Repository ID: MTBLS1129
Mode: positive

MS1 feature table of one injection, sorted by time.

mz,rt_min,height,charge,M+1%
361.793,10.72,2.4e3,-,-
187.930,10.72,2.2e3,-,-
348.825,10.72,6.5e3,-,-
279.092,10.72,5.6e3,-,-
243.922,10.72,5.4e3,-,-
404.815,10.72,5.0e3,-,-
465.753,10.72,4.4e3,-,-
227.945,10.72,3.6e3,-,-
298.878,10.72,3.4e3,-,-
302.821,10.72,2.5e3,-,-
349.856,10.72,2.1e3,-,-
72.937,10.73,5.8e3,-,-
175.535,10.73,4.6e3,2,21
437.759,10.73,2.7e3,-,-
381.805,10.73,2.1e3,-,-
285.892,10.73,1.1e4,-,-
305.899,10.73,9.6e3,-,-
183.999,10.73,7.5e3,-,-
320.829,10.73,7.4e3,-,-
264.873,10.73,5.7e3,-,-
202.895,10.73,4.6e3,-,-
318.793,10.73,4.5e3,-,-
185.115,10.73,2.7e3,-,-
187.933,10.73,2.2e3,-,-
344.870,10.74,2.5e3,-,-
184.540,10.74,2.4e3,-,-
229.142,10.74,2.1e3,-,-
279.096,10.74,5.3e3,-,-
332.851,10.74,3.6e3,-,-
102.013,10.74,2.3e3,-,-
448.757,10.74,2.2e3,-,-
338.901,10.74,2.2e3,-,-
167.549,10.75,2.7e3,-,-
203.904,10.75,3.7e3,-,-
155.991,10.76,8.1e3,-,-
279.092,10.77,5.3e3,-,-
376.824,10.77,2.6e3,-,-
199.976,10.79,5.1e3,-,-
180.990,10.80,2.3e3,-,-
423.801,10.81,2.9e3,-,-
334.871,10.81,7.0e3,-,-
318.897,10.81,6.6e3,-,-
152.996,10.82,6.8e3,-,-
193.929,10.82,2.5e3,-,-
209.916,10.82,2.2e3,-,-
365.828,10.82,2.2e3,-,-
261.891,10.83,5.4e3,-,-
272.919,10.83,4.5e3,-,-
256.941,10.84,3.1e3,-,-
423.807,10.84,2.9e3,-,-
295.880,10.84,3.2e3,-,-
407.828,10.84,2.3e3,-,-
274.951,10.86,2.5e3,-,-
190.967,10.87,3.0e3,-,-
166.470,10.87,2.6e3,-,-
261.895,10.88,4.5e3,-,-
156.990,10.89,2.7e3,-,-
210.935,10.89,2.4e3,-,-
217.994,10.90,3.4e3,-,-
272.929,10.91,3.6e3,-,-
145.956,10.91,3.2e3,-,-
215.927,10.92,2.6e3,-,-
237.907,10.92,2.1e3,-,-
392.820,10.92,2.5e3,-,-
285.892,10.93,2.7e3,-,-
352.879,10.94,2.8e3,-,-
252.962,10.95,2.8e3,-,-
323.878,10.96,3.3e3,-,-
231.904,10.96,2.8e3,-,-
218.974,10.97,6.3e3,-,-
234.946,10.97,4.1e3,-,-
336.909,10.98,5.2e3,-,-
165.045,10.98,2.8e3,-,-
279.092,10.99,5.9e3,-,-
88.023,11.00,8.2e3,-,-
280.098,11.00,8.1e3,-,-
77.039,11.00,8.0e3,-,-
368.844,11.00,5.4e3,-,-
187.928,11.00,3.4e3,-,-
216.952,11.00,2.6e3,-,-
257.979,11.01,4.8e3,-,-
425.840,11.01,2.5e3,-,-
341.888,11.01,2.1e3,-,-
226.955,11.03,2.1e3,-,-
355.042,11.03,2.1e3,-,-
234.946,11.04,3.6e3,-,-
288.920,11.04,3.0e3,-,-
211.955,11.04,2.1e3,-,-
255.000,11.05,4.6e3,-,-
257.975,11.06,5.2e3,-,-
278.932,11.06,3.9e3,-,-
279.907,11.07,3.7e3,-,-
232.930,11.08,4.0e3,-,-
355.038,11.08,2.2e3,-,-
276.895,11.08,5.7e3,-,-
278.935,11.09,3.7e3,-,-
211.952,11.09,2.3e3,-,-
190.964,11.09,2.0e3,-,-
155.977,11.10,3.8e3,-,-
354.920,11.11,4.1e3,-,-
